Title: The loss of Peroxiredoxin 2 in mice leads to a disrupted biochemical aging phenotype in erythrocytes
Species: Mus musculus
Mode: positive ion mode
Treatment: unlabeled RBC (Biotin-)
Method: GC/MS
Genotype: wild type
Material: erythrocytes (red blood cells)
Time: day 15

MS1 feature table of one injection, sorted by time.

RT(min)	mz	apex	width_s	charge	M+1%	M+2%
17.60	248.9	7.8e4	2	-	-	-
17.60	204.0	8.5e4	2	-	-	-
17.60	57.2	6.4e4	3	-	-	-
17.60	280.4	2.0e5	2	-	-	-
17.60	117.0	7.2e4	7	-	-	-
17.61	146.3	9.1e4	7	-	-	-
17.61	327.0	1.6e5	7	-	-	-
17.61	148.3	9.1e4	2	-	-	-
17.61	430.6	7.3e4	3	-	-	-
17.61	145.2	7.0e4	6	-	-	-
17.62	132.6	1.4e5	3	-	-	-
17.62	253.1	8.0e4	1	-	-	-
17.62	264.8	7.3e4	2	-	-	-
17.62	328.0	6.2e4	1	-	-	-
17.62	135.1	9.0e4	7	-	-	-
17.62	357.2	6.4e4	2	-	-	-
17.63	266.4	9.4e4	1	-	-	-
17.63	339.4	6.0e4	3	-	-	-
17.63	148.2	1.4e5	5	-	-	-
17.63	194.1	7.8e4	2	-	-	-
17.63	250.8	6.5e4	2	-	-	-
17.64	294.9	6.2e4	2	-	-	-
17.64	176.7	6.9e4	4	-	-	-
17.64	121.1	6.4e4	1	-	-	-
17.65	328.1	7.5e4	2	-	-	-
17.65	415.1	1.1e5	4	-	-	-
17.65	249.0	9.6e4	4	-	-	-
17.65	119.2	8.0e4	6	-	-	-
17.65	356.1	7.1e4	3	-	-	-
17.66	429.1	1.8e5	2	-	-	-
17.66	205.1	1.3e5	2	-	-	-
17.66	206.0	2.3e5	5	-	-	-
17.66	190.2	8.6e4	2	-	-	-
17.67	265.2	1.1e5	3	-	-	-
17.67	132.4	9.5e4	2	-	-	-
17.67	220.8	6.1e4	2	-	-	-
17.68	146.3	1.2e5	2	-	-	-
17.68	95.6	8.9e4	1	-	-	-
17.68	268.2	6.5e4	1	-	-	-
17.68	279.4	7.4e4	5	-	-	-
17.68	134.1	6.9e4	1	-	-	-
17.68	251.1	7.1e4	5	1	29	-
17.69	149.1	9.6e4	6	-	-	-
17.69	205.4	1.4e5	2	-	-	-
17.70	133.5	7.6e4	3	-	-	-
17.70	132.0	9.6e4	2	-	-	-
17.70	285.2	6.6e4	2	-	-	-
17.71	165.0	8.1e4	3	-	-	-
17.72	340.6	2.5e5	4	-	-	-
17.72	430.0	8.6e4	2	-	-	-
17.72	121.2	6.2e4	1	-	-	-
17.72	326.7	9.0e4	2	-	-	-
17.72	96.6	8.2e4	2	-	-	-
17.72	176.7	7.5e4	2	-	-	-
17.73	340.1	8.2e4	4	-	-	-
17.73	145.6	7.6e4	3	-	-	-
17.73	325.9	6.6e4	3	-	-	-
17.73	97.1	6.7e4	5	-	-	-
17.74	204.5	9.3e4	2	-	-	-
17.74	55.1	9.0e4	5	-	-	-
17.75	188.8	6.0e4	2	-	-	-
17.75	146.6	2.6e5	3	-	-	-
17.75	264.7	1.4e5	2	-	-	-
17.75	267.8	8.3e4	1	-	-	-
17.75	279.0	6.7e4	3	-	-	-
17.75	146.0	8.7e4	1	-	-	-
17.76	206.0	2.6e5	5	-	-	-
17.76	339.0	6.4e4	1	-	-	-
17.76	59.1	1.2e5	1	-	-	-
17.76	134.7	8.7e4	2	-	-	-
17.77	71.2	9.1e4	2	-	-	-
17.77	344.1	6.2e4	3	-	-	-
17.77	54.9	6.0e4	1	-	-	-
17.78	268.1	7.0e4	2	-	-	-
17.78	197.2	6.2e4	1	-	-	-
17.78	280.4	1.2e5	6	-	-	-
17.79	430.4	7.9e4	1	-	-	-
17.79	325.6	7.2e4	2	-	-	-
17.79	343.3	6.9e4	3	-	-	-
17.79	239.2	7.8e4	2	-	-	-
17.79	354.7	7.3e4	1	-	-	-
17.80	145.4	6.7e4	2	-	-	-
17.80	327.1	2.0e5	5	-	-	-
17.80	219.0	6.0e4	3	-	-	-
17.80	132.4	8.9e4	2	-	-	-
17.80	177.7	6.1e4	2	-	-	-
17.81	267.1	2.2e5	3	-	-	-
17.81	324.1	6.3e4	2	-	-	-
17.81	431.2	8.0e4	2	-	-	-
17.81	134.2	7.2e4	4	-	-	-
17.82	401.2	7.5e4	2	-	-	-
17.82	190.4	1.3e5	1	-	-	-
17.82	265.3	1.1e5	1	-	-	-
17.82	220.8	7.9e4	4	-	-	-
17.83	77.1	8.1e4	3	-	-	-
17.83	131.1	7.9e4	1	-	-	-
17.83	117.0	6.3e4	7	-	-	-
17.83	94.5	6.0e4	2	-	-	-
17.84	192.0	9.0e4	2	-	-	-
17.84	132.2	8.7e4	2	-	-	-
